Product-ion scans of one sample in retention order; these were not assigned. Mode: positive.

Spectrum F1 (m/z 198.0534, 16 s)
<pre>
128.0221 | 29
141.0308 | 17
146.0276 | 17
169.0493 | 16
171.0458 | 17
177.0442 | 16
182.0309 | 18
189.0345 | 16
191.0385 | 67
198.0552 | 100
</pre>

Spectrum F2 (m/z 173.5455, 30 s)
<pre>
85.0277 | 5
128.0236 | 20
128.1577 | 5
150.0132 | 6
155.9773 | 5
160.9787 | 6
161.0179 | 7
162.0358 | 30
170.0561 | 6
171.0434 | 100
</pre>

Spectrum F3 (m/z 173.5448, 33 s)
<pre>
125.9902 | 4
146.9947 | 3
150.0215 | 6
152.0795 | 6
158.0630 | 4
161.0159 | 3
162.0409 | 14
162.1020 | 4
163.0386 | 4
171.0426 | 100
</pre>

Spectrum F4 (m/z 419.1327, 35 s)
<pre>
85.0277 | 48
97.0263 | 15
127.0378 | 35
145.0490 | 81
185.0092 | 20
234.0574 | 37
263.0445 | 21
286.0815 | 100
323.0673 | 18
409.1020 | 92
</pre>

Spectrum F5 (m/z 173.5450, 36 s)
<pre>
85.0270 | 6
110.0140 | 7
128.0237 | 5
132.0242 | 9
137.0311 | 9
148.0404 | 8
150.0200 | 8
161.0148 | 8
162.0375 | 19
171.0428 | 100
</pre>

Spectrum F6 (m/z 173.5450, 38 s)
<pre>
84.9564 | 9
106.9946 | 11
128.0224 | 10
128.9885 | 8
139.0352 | 8
150.0142 | 44
158.9982 | 9
162.0414 | 32
163.0101 | 9
171.0436 | 100
</pre>

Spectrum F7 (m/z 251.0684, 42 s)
<pre>
99.0423 | 11
133.9694 | 12
169.0902 | 16
195.0669 | 18
208.1268 | 12
212.9278 | 13
227.1299 | 11
234.9478 | 23
235.9372 | 12
251.0714 | 100
</pre>

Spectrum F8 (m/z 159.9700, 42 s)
<pre>
97.9697 | 13
98.9698 | 11
113.9630 | 100
114.0574 | 23
115.9818 | 14
118.8334 | 15
128.9559 | 19
131.9706 | 15
132.0764 | 17
159.9722 | 72
</pre>

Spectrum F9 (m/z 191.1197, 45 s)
<pre>
120.9591 | 8
125.9863 | 9
142.0221 | 8
144.1043 | 9
148.0804 | 18
152.9530 | 8
160.0777 | 100
161.0810 | 7
162.0092 | 10
189.0336 | 8
</pre>

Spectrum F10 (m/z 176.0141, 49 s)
<pre>
84.9551 | 41
124.9858 | 43
131.0109 | 29
145.0296 | 66
147.0442 | 37
150.0207 | 62
156.9651 | 42
158.0032 | 43
172.0581 | 43
176.0145 | 100
</pre>

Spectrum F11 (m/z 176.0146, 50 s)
<pre>
95.0810 | 22
113.0586 | 32
129.0225 | 29
132.0793 | 25
150.0197 | 29
156.9634 | 100
157.0612 | 22
158.0020 | 38
158.9702 | 29
176.0169 | 76
</pre>

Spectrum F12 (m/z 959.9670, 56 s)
<pre>
228.9092 | 15
329.1244 | 16
341.9396 | 18
575.5748 | 15
677.9796 | 23
777.5382 | 28
789.9965 | 24
922.0001 | 48
958.0098 | 22
959.9794 | 100
</pre>

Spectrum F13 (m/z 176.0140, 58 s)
<pre>
101.0235 | 31
138.9504 | 17
149.0589 | 21
152.9491 | 17
156.9708 | 27
158.0198 | 37
173.0292 | 34
176.0131 | 100
</pre>

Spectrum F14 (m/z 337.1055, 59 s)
<pre>
86.0352 | 6
98.0731 | 6
139.1622 | 6
271.0764 | 6
273.0374 | 6
284.1835 | 6
291.1009 | 7
297.1140 | 6
300.0576 | 6
337.1064 | 100
</pre>

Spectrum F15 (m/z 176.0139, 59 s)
<pre>
92.8999 | 41
97.0094 | 41
129.0192 | 100
134.0889 | 59
138.9507 | 51
147.9866 | 39
150.0135 | 84
156.9651 | 90
158.0629 | 47
171.0621 | 53
</pre>

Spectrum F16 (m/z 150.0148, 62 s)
<pre>
80.9885 | 7
105.0331 | 26
118.0190 | 8
122.0128 | 10
127.0707 | 16
128.0199 | 12
132.0049 | 11
136.9867 | 11
139.1843 | 9
150.0149 | 100
</pre>

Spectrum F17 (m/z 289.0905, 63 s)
<pre>
187.0783 | 9
243.0469 | 19
251.0739 | 26
259.0932 | 10
261.0460 | 9
264.9200 | 12
269.0789 | 20
285.0125 | 18
287.1037 | 31
289.0916 | 100
</pre>

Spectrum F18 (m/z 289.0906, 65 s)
<pre>
132.0125 | 8
190.1073 | 6
215.0527 | 10
235.1092 | 6
243.0501 | 19
251.0710 | 9
271.0766 | 6
285.0112 | 7
287.1082 | 7
289.0903 | 100
</pre>

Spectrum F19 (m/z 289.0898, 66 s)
<pre>
215.0525 | 6
229.0816 | 7
231.0921 | 6
243.0464 | 36
251.0666 | 21
266.9972 | 6
272.9284 | 7
285.0110 | 10
287.1123 | 20
289.0908 | 100
</pre>

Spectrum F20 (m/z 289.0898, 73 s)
<pre>
205.0334 | 4
215.0561 | 8
229.0869 | 16
230.0878 | 4
243.0491 | 11
254.1526 | 4
271.0765 | 5
281.8200 | 4
285.0261 | 4
289.0903 | 100
</pre>

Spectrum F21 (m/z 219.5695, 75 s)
<pre>
90.0530 | 62
105.0363 | 58
132.1028 | 60
135.0004 | 100
186.0174 | 67
195.0566 | 79
196.0600 | 58
196.9222 | 69
200.0641 | 71
207.0450 | 90
</pre>

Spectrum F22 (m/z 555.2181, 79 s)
<pre>
127.0416 | 14
146.0639 | 12
147.0430 | 15
177.0548 | 65
188.0707 | 97
205.0981 | 100
206.0999 | 22
230.0923 | 13
243.0498 | 10
289.0893 | 45
</pre>

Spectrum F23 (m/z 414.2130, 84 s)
<pre>
121.0648 | 29
127.0389 | 24
136.0626 | 67
152.1089 | 30
174.0735 | 14
177.0558 | 18
373.1470 | 10
412.0902 | 17
412.1506 | 40
414.2131 | 100
</pre>

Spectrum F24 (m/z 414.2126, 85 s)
<pre>
105.0356 | 20
130.0854 | 30
136.0611 | 74
174.0772 | 79
177.0545 | 38
249.0661 | 18
396.1953 | 25
412.0861 | 26
412.1468 | 31
414.2130 | 100
</pre>

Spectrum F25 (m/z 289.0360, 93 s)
<pre>
172.0755 | 40
200.0676 | 39
202.0872 | 35
203.0885 | 51
229.0849 | 39
230.1187 | 80
244.1335 | 30
272.1294 | 25
285.0092 | 56
289.0346 | 100
</pre>

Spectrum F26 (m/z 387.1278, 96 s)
<pre>
85.0244 | 17
105.0323 | 21
121.0657 | 20
142.9940 | 15
145.0304 | 27
145.0483 | 48
177.0549 | 100
178.0602 | 27
225.1437 | 22
231.0495 | 17
</pre>

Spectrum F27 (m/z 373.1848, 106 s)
<pre>
145.0471 | 13
147.0440 | 14
173.1348 | 16
177.0525 | 15
191.1471 | 14
243.0234 | 14
271.1006 | 23
327.1576 | 27
371.1692 | 55
373.1854 | 100
</pre>

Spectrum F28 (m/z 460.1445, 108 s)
<pre>
154.0531 | 12
166.0503 | 31
176.0356 | 46
194.0457 | 100
212.0554 | 22
320.0735 | 23
338.0864 | 58
356.0969 | 38
357.1031 | 12
457.1685 | 31
</pre>

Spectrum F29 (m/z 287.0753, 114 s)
<pre>
165.0677 | 23
192.0630 | 16
198.9682 | 13
207.0654 | 17
208.0356 | 18
224.0634 | 15
236.0353 | 14
243.0915 | 24
265.0563 | 16
287.0756 | 100
</pre>

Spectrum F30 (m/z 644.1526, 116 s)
<pre>
319.0895 | 38
337.0632 | 33
469.1183 | 32
489.0687 | 33
593.1222 | 31
625.1785 | 36
627.3070 | 37
629.1299 | 54
641.2838 | 39
644.1487 | 100
</pre>

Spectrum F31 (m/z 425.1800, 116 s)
<pre>
113.0991 | 7
127.0388 | 8
145.0470 | 7
203.0516 | 8
245.1077 | 11
256.0491 | 6
304.1232 | 6
335.1218 | 7
423.0914 | 9
425.1789 | 100
</pre>

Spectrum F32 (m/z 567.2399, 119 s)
<pre>
227.1646 | 29
259.1201 | 49
302.1257 | 15
337.1053 | 35
338.1075 | 19
439.1911 | 16
442.6717 | 12
481.2064 | 87
482.2119 | 20
567.2408 | 100
</pre>

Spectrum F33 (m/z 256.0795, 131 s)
<pre>
131.0883 | 26
177.0051 | 34
191.0237 | 28
201.0558 | 25
207.1414 | 100
217.0552 | 26
219.0190 | 28
227.0722 | 30
229.0542 | 31
237.0801 | 26
</pre>

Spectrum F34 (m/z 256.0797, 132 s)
<pre>
116.9637 | 50
147.1174 | 75
192.0258 | 39
205.0478 | 40
207.1392 | 79
209.0367 | 37
217.0517 | 69
219.0105 | 37
229.0499 | 100
254.1400 | 39
</pre>

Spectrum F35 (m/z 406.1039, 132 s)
<pre>
85.0275 | 9
201.0127 | 8
225.1459 | 10
237.0328 | 8
303.0826 | 18
325.0799 | 8
333.0747 | 10
377.0511 | 10
395.0650 | 16
406.1055 | 100
</pre>

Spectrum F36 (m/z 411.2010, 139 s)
<pre>
128.0709 | 14
151.0382 | 21
188.0909 | 90
189.0884 | 14
200.9676 | 11
229.1492 | 11
237.0320 | 17
279.1290 | 13
409.4492 | 14
411.1960 | 100
</pre>

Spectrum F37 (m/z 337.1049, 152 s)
<pre>
145.0311 | 7
191.0637 | 7
204.0941 | 10
213.2220 | 8
223.0477 | 7
235.1305 | 13
254.0848 | 7
294.9232 | 7
335.1844 | 10
337.1048 | 100
</pre>

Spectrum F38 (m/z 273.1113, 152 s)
<pre>
180.0225 | 17
207.1117 | 18
218.0321 | 23
232.0662 | 19
233.0424 | 17
241.0893 | 27
260.2281 | 17
264.0034 | 21
269.0527 | 100
273.1120 | 54
</pre>

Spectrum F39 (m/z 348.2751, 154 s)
<pre>
95.0828 | 7
152.0767 | 5
215.0538 | 6
294.2402 | 9
312.2566 | 7
319.0767 | 7
328.0845 | 16
330.2682 | 18
346.2585 | 12
348.2755 | 100
</pre>

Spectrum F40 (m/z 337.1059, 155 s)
<pre>
85.0286 | 16
123.1138 | 8
133.0626 | 23
189.0425 | 12
223.0802 | 6
271.9514 | 7
279.0428 | 6
285.0644 | 7
299.1995 | 6
337.1064 | 100
</pre>

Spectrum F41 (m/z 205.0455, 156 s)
<pre>
98.9769 | 17
105.0706 | 47
108.0344 | 11
158.9940 | 18
171.0479 | 15
175.0423 | 11
177.0112 | 21
191.0238 | 24
197.0562 | 18
205.0453 | 100
</pre>

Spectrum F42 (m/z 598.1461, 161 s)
<pre>
85.0281 | 8
271.0599 | 100
272.0644 | 11
337.1043 | 12
345.0303 | 25
363.0390 | 31
364.0436 | 8
433.1175 | 13
579.1672 | 10
598.1470 | 19
</pre>

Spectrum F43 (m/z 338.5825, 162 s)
<pre>
109.0301 | 34
123.1148 | 39
196.0090 | 32
221.1153 | 26
260.1033 | 27
271.0588 | 100
272.0679 | 27
281.0627 | 28
288.0984 | 39
327.0739 | 39
</pre>

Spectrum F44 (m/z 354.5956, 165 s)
<pre>
116.9859 | 15
153.0189 | 44
177.0531 | 34
219.0190 | 27
237.0360 | 16
303.0842 | 61
304.0947 | 15
325.0795 | 54
334.0870 | 80
343.0900 | 100
</pre>

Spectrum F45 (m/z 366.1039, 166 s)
<pre>
153.0182 | 28
177.0560 | 19
219.0178 | 7
237.0290 | 10
301.0706 | 8
303.0870 | 47
325.0765 | 51
334.0829 | 55
343.0879 | 100
344.0895 | 7
</pre>

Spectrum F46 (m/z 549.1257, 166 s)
<pre>
159.1200 | 33
164.1135 | 18
251.1313 | 23
313.0706 | 24
314.0769 | 19
325.0660 | 16
343.0789 | 59
487.1044 | 18
547.3367 | 16
549.1180 | 100
</pre>

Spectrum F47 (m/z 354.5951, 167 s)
<pre>
153.0191 | 23
177.0555 | 65
195.0217 | 19
252.9962 | 20
274.9971 | 17
303.0877 | 75
304.0937 | 20
325.0713 | 24
334.0809 | 64
343.0886 | 100
</pre>

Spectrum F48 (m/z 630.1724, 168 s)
<pre>
85.0280 | 13
153.0192 | 11
303.0869 | 100
304.0908 | 17
331.1023 | 15
377.0538 | 17
395.0620 | 11
449.1473 | 15
476.1164 | 27
630.1712 | 49
</pre>

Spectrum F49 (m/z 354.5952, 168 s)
<pre>
136.9913 | 17
161.0192 | 17
177.0579 | 26
215.0040 | 14
301.0667 | 17
303.0854 | 50
304.0807 | 14
325.0765 | 71
334.0817 | 43
343.0894 | 100
</pre>

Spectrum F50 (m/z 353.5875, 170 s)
<pre>
182.8272 | 19
203.0256 | 17
219.0151 | 24
273.0336 | 19
286.0496 | 29
287.0494 | 24
301.0706 | 100
333.0757 | 22
334.7826 | 20
340.9967 | 23
</pre>

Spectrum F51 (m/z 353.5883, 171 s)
<pre>
124.9940 | 24
153.0204 | 24
161.1366 | 28
221.0402 | 20
258.0518 | 21
286.0553 | 38
301.0749 | 100
325.1072 | 20
333.0605 | 24
342.0903 | 25
</pre>

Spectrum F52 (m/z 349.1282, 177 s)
<pre>
109.0325 | 9
207.0607 | 7
245.1203 | 27
274.9776 | 7
323.1342 | 10
332.0417 | 10
338.0957 | 7
347.0364 | 7
347.0789 | 17
349.1281 | 100
</pre>

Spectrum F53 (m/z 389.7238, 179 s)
<pre>
159.0902 | 5
185.1017 | 7
291.0706 | 5
340.2117 | 14
354.2053 | 11
354.7188 | 5
375.7212 | 21
376.2293 | 13
376.7225 | 5
389.7228 | 100
</pre>

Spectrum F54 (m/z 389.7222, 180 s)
<pre>
119.0484 | 7
130.0664 | 10
195.1140 | 8
329.2045 | 7
340.2068 | 15
340.7007 | 7
354.2091 | 8
375.7273 | 15
376.2281 | 10
389.7257 | 100
</pre>

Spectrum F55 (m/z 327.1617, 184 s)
<pre>
121.1019 | 11
135.0434 | 9
197.1570 | 15
239.0702 | 11
271.0941 | 14
274.1270 | 9
283.1653 | 9
297.1143 | 17
323.0489 | 8
327.1660 | 100
</pre>

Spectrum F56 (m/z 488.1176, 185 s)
<pre>
127.0405 | 10
177.0555 | 27
207.0663 | 27
239.1676 | 10
259.0992 | 17
325.0919 | 9
485.1675 | 16
486.1353 | 10
486.2170 | 13
488.1193 | 100
</pre>

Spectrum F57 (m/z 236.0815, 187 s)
<pre>
107.0818 | 19
121.1009 | 100
122.1099 | 25
142.9994 | 20
149.0971 | 97
150.0994 | 38
161.0092 | 41
179.0237 | 40
203.0234 | 80
221.0337 | 54
</pre>

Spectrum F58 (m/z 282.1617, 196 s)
<pre>
85.0296 | 9
158.9970 | 10
177.1190 | 12
192.1301 | 17
225.0794 | 14
258.1504 | 11
258.3020 | 12
267.1508 | 14
272.1497 | 16
282.1626 | 100
</pre>

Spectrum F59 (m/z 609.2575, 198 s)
<pre>
147.0458 | 7
175.0393 | 14
207.0658 | 100
208.0707 | 10
301.0723 | 9
349.1349 | 3
351.1097 | 6
369.1172 | 18
370.1171 | 3
607.1701 | 3
</pre>

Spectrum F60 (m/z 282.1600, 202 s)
<pre>
98.9745 | 21
159.0894 | 18
178.0105 | 13
192.1270 | 14
211.9608 | 13
241.1021 | 24
263.1375 | 23
272.1479 | 31
273.1537 | 69
282.1606 | 100
</pre>

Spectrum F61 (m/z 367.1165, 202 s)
<pre>
164.0788 | 23
200.0524 | 47
201.0049 | 21
207.0667 | 60
243.0658 | 22
263.0679 | 23
272.0696 | 41
285.0831 | 23
315.0953 | 100
319.2412 | 21
</pre>

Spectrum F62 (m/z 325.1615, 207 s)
<pre>
123.1137 | 30
195.0211 | 31
245.0036 | 58
263.0054 | 31
271.0942 | 57
293.1554 | 37
300.1420 | 100
306.1432 | 57
315.1488 | 83
316.1514 | 77
</pre>

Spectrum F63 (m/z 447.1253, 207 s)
<pre>
149.0959 | 19
154.0549 | 13
192.0086 | 13
218.9998 | 14
263.0594 | 22
267.1613 | 13
285.1568 | 13
377.0471 | 13
395.0598 | 15
447.1237 | 100
</pre>

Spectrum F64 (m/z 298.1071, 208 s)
<pre>
83.0531 | 11
110.9715 | 9
147.0428 | 12
174.0634 | 40
183.0683 | 40
246.0854 | 44
255.0907 | 100
256.0943 | 17
264.0947 | 24
298.1077 | 17
</pre>

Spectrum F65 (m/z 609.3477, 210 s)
<pre>
123.1164 | 29
133.1027 | 26
161.0621 | 26
289.2501 | 33
307.2665 | 100
325.2830 | 33
326.2774 | 28
343.2866 | 28
349.1371 | 30
607.2081 | 29
</pre>

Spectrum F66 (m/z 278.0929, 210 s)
<pre>
133.0634 | 31
203.0231 | 41
205.0545 | 32
213.9213 | 33
221.0326 | 34
226.0658 | 46
234.9511 | 30
235.0730 | 100
236.1043 | 31
254.9635 | 31
</pre>

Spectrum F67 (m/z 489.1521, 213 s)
<pre>
83.0453 | 10
85.0284 | 17
121.1027 | 11
177.0564 | 14
242.0808 | 100
243.0823 | 10
259.0895 | 12
307.0925 | 9
480.1504 | 39
489.1554 | 27
</pre>

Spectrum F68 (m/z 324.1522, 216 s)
<pre>
123.1176 | 56
153.1303 | 49
177.0085 | 65
205.0911 | 48
241.1184 | 56
271.0990 | 75
281.0829 | 100
314.1395 | 75
315.1469 | 71
324.1519 | 54
</pre>

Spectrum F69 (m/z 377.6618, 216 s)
<pre>
268.1048 | 8
339.1421 | 7
339.6580 | 6
354.1467 | 6
354.6528 | 16
362.6576 | 10
363.1602 | 6
368.6585 | 13
370.1615 | 7
377.6593 | 100
</pre>

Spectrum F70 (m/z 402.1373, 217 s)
<pre>
105.0341 | 16
235.0755 | 22
269.0863 | 100
278.0891 | 32
298.0876 | 46
307.0933 | 21
320.1064 | 17
335.1524 | 16
341.1103 | 15
350.1174 | 63
</pre>

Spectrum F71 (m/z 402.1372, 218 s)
<pre>
105.0352 | 29
224.0647 | 14
226.0661 | 20
269.0865 | 100
278.0937 | 36
289.0858 | 17
307.0971 | 23
311.0984 | 24
350.1117 | 76
402.1320 | 18
</pre>

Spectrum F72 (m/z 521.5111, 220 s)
<pre>
145.0985 | 22
265.0901 | 25
308.0910 | 20
319.0629 | 27
479.2207 | 20
498.5062 | 36
498.9977 | 24
507.4968 | 100
519.0099 | 22
519.2698 | 19
</pre>

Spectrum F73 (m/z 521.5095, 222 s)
<pre>
177.0520 | 7
223.1802 | 6
231.0529 | 11
274.0724 | 100
275.0794 | 13
394.1533 | 7
395.4861 | 11
400.8285 | 6
498.4905 | 13
507.4979 | 17
</pre>

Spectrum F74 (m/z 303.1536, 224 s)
<pre>
167.0746 | 9
174.9954 | 10
203.1898 | 10
207.0918 | 12
211.0738 | 14
259.0958 | 23
269.0460 | 11
290.0899 | 11
301.1121 | 10
303.1534 | 100
</pre>

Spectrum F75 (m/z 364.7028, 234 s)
<pre>
86.0960 | 100
87.0996 | 18
136.0769 | 28
149.0990 | 18
224.0997 | 12
279.1017 | 12
282.1485 | 11
339.1351 | 12
339.1695 | 24
346.1069 | 12
</pre>

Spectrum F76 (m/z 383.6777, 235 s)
<pre>
313.1391 | 2
354.6754 | 2
360.6742 | 2
368.6715 | 4
369.1742 | 2
369.6808 | 3
370.1813 | 1
374.6722 | 10
375.1718 | 4
383.6773 | 100
</pre>

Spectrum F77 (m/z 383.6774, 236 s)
<pre>
130.0661 | 3
209.0943 | 2
326.1661 | 2
354.6759 | 3
361.6786 | 2
369.1724 | 3
369.6764 | 4
374.6703 | 13
375.1719 | 5
383.6771 | 100
</pre>

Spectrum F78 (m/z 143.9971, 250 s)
<pre>
84.9409 | 15
84.9596 | 41
97.0987 | 12
102.9696 | 15
108.9574 | 16
121.9609 | 16
121.9966 | 9
122.0180 | 100
125.9788 | 5
127.0405 | 10
</pre>

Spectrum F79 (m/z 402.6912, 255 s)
<pre>
130.0668 | 11
240.1151 | 3
246.8801 | 2
329.1573 | 3
339.1635 | 2
353.1671 | 3
353.6541 | 2
382.1740 | 3
389.6951 | 3
402.6913 | 100
</pre>

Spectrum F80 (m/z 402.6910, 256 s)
<pre>
130.0651 | 10
132.0661 | 2
160.0692 | 2
261.0626 | 2
338.1631 | 6
339.1569 | 4
344.1246 | 3
381.1935 | 2
388.6896 | 4
402.6915 | 100
</pre>

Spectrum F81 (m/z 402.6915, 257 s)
<pre>
130.0654 | 16
169.0253 | 8
170.0623 | 12
261.0273 | 8
263.1738 | 9
274.9988 | 8
319.1140 | 9
320.3839 | 9
389.1878 | 14
402.6924 | 100
</pre>

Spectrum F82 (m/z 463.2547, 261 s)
<pre>
127.0397 | 17
179.1425 | 23
197.1553 | 12
287.1690 | 9
305.1757 | 36
323.1860 | 72
324.1902 | 11
341.1979 | 100
342.1981 | 22
359.2051 | 28
</pre>

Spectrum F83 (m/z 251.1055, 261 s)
<pre>
95.0837 | 20
98.9743 | 11
109.0318 | 15
146.9978 | 17
170.0762 | 14
199.0811 | 51
208.0871 | 100
217.0949 | 23
219.1033 | 10
251.1026 | 32
</pre>

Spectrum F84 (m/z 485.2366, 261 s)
<pre>
139.1596 | 2
258.9498 | 2
323.1930 | 2
339.1774 | 5
381.1841 | 6
399.1293 | 2
399.2003 | 46
400.2021 | 9
464.8770 | 2
485.2362 | 100
</pre>

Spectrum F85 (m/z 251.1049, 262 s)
<pre>
133.1011 | 12
139.0705 | 12
178.0753 | 15
191.0741 | 11
199.0834 | 90
202.0871 | 21
208.0869 | 100
226.9524 | 10
239.0784 | 15
251.1012 | 26
</pre>

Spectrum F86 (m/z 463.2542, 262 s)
<pre>
119.0842 | 9
127.0377 | 17
161.1338 | 31
179.1425 | 29
241.1586 | 10
305.1747 | 37
323.1881 | 57
332.1613 | 11
341.1954 | 100
342.1951 | 16
</pre>

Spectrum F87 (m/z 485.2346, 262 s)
<pre>
117.9976 | 4
161.0660 | 5
173.1401 | 4
193.0400 | 4
399.2012 | 78
400.1982 | 23
409.6534 | 5
422.1320 | 5
463.1949 | 6
485.2378 | 100
</pre>

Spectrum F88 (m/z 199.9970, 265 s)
<pre>
116.9734 | 22
145.9912 | 16
175.9716 | 24
175.9914 | 15
176.9781 | 55
187.0229 | 19
194.0580 | 18
194.9889 | 27
197.1309 | 17
199.9954 | 100
</pre>

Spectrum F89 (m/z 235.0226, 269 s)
<pre>
117.9992 | 10
134.9803 | 9
161.9649 | 8
188.9683 | 12
190.0560 | 9
194.1183 | 15
194.9961 | 12
221.0240 | 11
225.0630 | 11
235.0241 | 100
</pre>

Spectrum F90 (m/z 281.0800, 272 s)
<pre>
121.0633 | 46
121.9879 | 44
162.0949 | 56
223.0407 | 46
225.0936 | 46
249.1188 | 53
254.0366 | 61
267.9312 | 58
271.9250 | 100
279.1573 | 96
</pre>

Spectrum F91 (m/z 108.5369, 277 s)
<pre>
86.0073 | 26
87.0036 | 100
96.0103 | 37
105.0099 | 32
</pre>

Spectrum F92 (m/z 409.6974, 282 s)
<pre>
130.0646 | 10
170.0617 | 3
230.9295 | 2
293.0854 | 2
299.1093 | 3
345.1644 | 4
360.1894 | 3
388.8896 | 7
403.2318 | 2
409.6981 | 100
</pre>

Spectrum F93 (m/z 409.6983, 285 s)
<pre>
130.0643 | 11
227.1406 | 4
243.0975 | 4
265.0956 | 4
285.3549 | 4
374.1823 | 11
388.8899 | 7
395.6941 | 4
401.1190 | 5
409.7002 | 100
</pre>

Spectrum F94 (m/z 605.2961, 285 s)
<pre>
228.1849 | 18
237.1225 | 31
333.1709 | 21
343.2231 | 17
350.1357 | 23
423.2505 | 33
447.2386 | 100
448.2481 | 25
545.2579 | 31
605.2916 | 17
</pre>

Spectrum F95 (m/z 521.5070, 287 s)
<pre>
286.0451 | 16
303.0575 | 19
391.9878 | 19
405.1071 | 18
464.0459 | 19
468.9712 | 18
495.6501 | 18
498.4953 | 67
507.5025 | 100
509.9984 | 36
</pre>

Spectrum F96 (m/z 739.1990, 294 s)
<pre>
327.0689 | 4
335.0489 | 6
345.1016 | 4
365.1004 | 32
366.1073 | 6
380.0881 | 14
395.1126 | 100
396.1165 | 17
397.1303 | 11
398.1324 | 5
</pre>

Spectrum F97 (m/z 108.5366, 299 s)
<pre>
77.9985 | 15
86.0076 | 20
87.0048 | 100
95.0330 | 18
96.0096 | 70
98.0146 | 38
</pre>

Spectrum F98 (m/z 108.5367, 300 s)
<pre>
96.0099 | 20
97.0328 | 11
98.5121 | 100
</pre>

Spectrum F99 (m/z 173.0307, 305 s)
<pre>
100.9895 | 11
132.0039 | 35
135.0139 | 12
149.9404 | 9
150.0158 | 100
152.0322 | 9
156.9627 | 8
161.0387 | 9
168.9100 | 8
173.0284 | 13
</pre>

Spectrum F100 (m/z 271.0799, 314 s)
<pre>
206.0332 | 26
233.0404 | 100
241.0482 | 39
242.0404 | 55
248.0677 | 29
250.0949 | 28
251.0364 | 47
252.0581 | 91
260.0739 | 55
261.0669 | 26
</pre>

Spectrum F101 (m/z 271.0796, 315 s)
<pre>
165.0580 | 28
187.0375 | 22
211.0291 | 23
233.0456 | 85
235.0375 | 41
241.0526 | 31
242.0451 | 100
251.0402 | 64
252.0644 | 27
260.0735 | 54
</pre>

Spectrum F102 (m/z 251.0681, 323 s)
<pre>
116.0082 | 10
165.1048 | 10
173.9321 | 16
183.0219 | 15
189.0190 | 16
212.8560 | 19
227.2679 | 9
239.0678 | 12
241.9247 | 14
251.0657 | 100
</pre>

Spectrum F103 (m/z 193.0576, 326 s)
<pre>
139.0730 | 36
141.8915 | 36
150.0306 | 27
161.0380 | 100
170.0429 | 56
177.0206 | 34
179.0489 | 30
182.0372 | 31
184.0505 | 31
193.0565 | 45
</pre>

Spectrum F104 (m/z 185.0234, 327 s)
<pre>
84.9616 | 14
152.0291 | 42
161.0380 | 100
170.0191 | 11
170.0427 | 59
171.0461 | 12
172.9696 | 11
173.0526 | 15
179.0491 | 34
180.0241 | 13
</pre>

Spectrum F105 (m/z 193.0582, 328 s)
<pre>
99.0070 | 18
99.9810 | 13
139.0376 | 16
157.0669 | 25
161.0375 | 100
170.0422 | 68
170.9649 | 17
179.0456 | 25
182.0413 | 17
188.9722 | 15
</pre>

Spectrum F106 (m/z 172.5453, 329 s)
<pre>
131.9997 | 25
148.0173 | 7
149.0216 | 11
149.9442 | 5
150.0154 | 100
150.0931 | 11
151.0185 | 15
153.1220 | 7
154.1275 | 6
161.0386 | 10
</pre>

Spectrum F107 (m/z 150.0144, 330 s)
<pre>
82.0156 | 8
105.0346 | 8
122.0203 | 10
123.1166 | 11
128.0487 | 11
129.0235 | 10
132.9443 | 11
135.0776 | 14
140.0561 | 10
150.0144 | 100
</pre>

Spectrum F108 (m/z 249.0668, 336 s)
<pre>
121.0339 | 30
197.0262 | 95
219.0358 | 27
226.0560 | 100
229.0240 | 56
235.0596 | 55
237.7607 | 29
238.0197 | 39
238.0761 | 31
249.0670 | 28
</pre>

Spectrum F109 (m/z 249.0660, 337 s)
<pre>
173.0591 | 46
196.8872 | 51
214.9415 | 44
216.9742 | 66
225.0636 | 49
229.0270 | 51
235.0558 | 82
238.0292 | 75
238.0632 | 100
246.0473 | 59
</pre>

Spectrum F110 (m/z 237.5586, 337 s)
<pre>
166.9027 | 61
179.0737 | 73
197.0307 | 80
213.9565 | 56
219.0410 | 80
219.1496 | 61
221.2756 | 68
225.1548 | 71
235.0632 | 100
236.0501 | 68
</pre>

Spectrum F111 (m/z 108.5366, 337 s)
<pre>
77.9983 | 44
87.0070 | 37
96.0104 | 100
104.0232 | 63
</pre>

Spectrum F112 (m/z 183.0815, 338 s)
<pre>
74.9521 | 7
105.0340 | 53
139.0968 | 9
141.9619 | 11
147.0437 | 7
159.9684 | 8
161.0371 | 11
176.9809 | 17
179.0462 | 7
183.0785 | 100
</pre>

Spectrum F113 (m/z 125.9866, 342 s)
<pre>
84.0354 | 8
84.9591 | 100
85.0178 | 8
102.9682 | 11
125.9830 | 10
</pre>

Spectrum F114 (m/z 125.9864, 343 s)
<pre>
84.9601 | 100
93.0186 | 13
97.0313 | 10
98.0612 | 12
108.0407 | 12
120.9787 | 9
124.0734 | 13
</pre>

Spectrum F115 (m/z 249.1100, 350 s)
<pre>
98.9806 | 8
109.1002 | 10
182.0466 | 18
200.9485 | 12
207.0970 | 9
213.9823 | 9
222.9625 | 8
229.0867 | 11
238.0954 | 9
249.1104 | 100
</pre>

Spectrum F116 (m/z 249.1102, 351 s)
<pre>
99.9889 | 10
113.9621 | 9
121.0331 | 9
180.9461 | 9
204.9454 | 11
225.9589 | 10
228.0365 | 10
229.0250 | 9
238.0583 | 16
249.1122 | 100
</pre>

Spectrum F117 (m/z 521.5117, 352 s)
<pre>
240.1418 | 15
263.1244 | 13
417.0591 | 17
424.8490 | 22
498.4929 | 100
500.5331 | 17
507.5013 | 33
508.0023 | 37
508.4974 | 17
509.9921 | 28
</pre>

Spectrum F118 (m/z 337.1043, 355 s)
<pre>
166.0518 | 9
201.0574 | 10
213.0466 | 10
247.1188 | 9
247.7628 | 10
284.0521 | 12
292.0609 | 11
310.0707 | 29
325.0952 | 12
337.1043 | 100
</pre>

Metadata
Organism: Citrus sinensis
MS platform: maXis 4G
Preparation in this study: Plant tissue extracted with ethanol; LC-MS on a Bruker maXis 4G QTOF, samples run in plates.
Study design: Citrus trees in groves affected by huanglongbing (HLB, citrus greening) were sampled for leaves, roots and budwood, and extracted with ethanol for untargeted metabolomics. The design compares tissues and disease ratings across rootstocks, scions and groves.
Material: Leaf
Genotype: rootstock: Swingle
Hlb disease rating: 5
Strain: Hamlin
Health: Sick
Project: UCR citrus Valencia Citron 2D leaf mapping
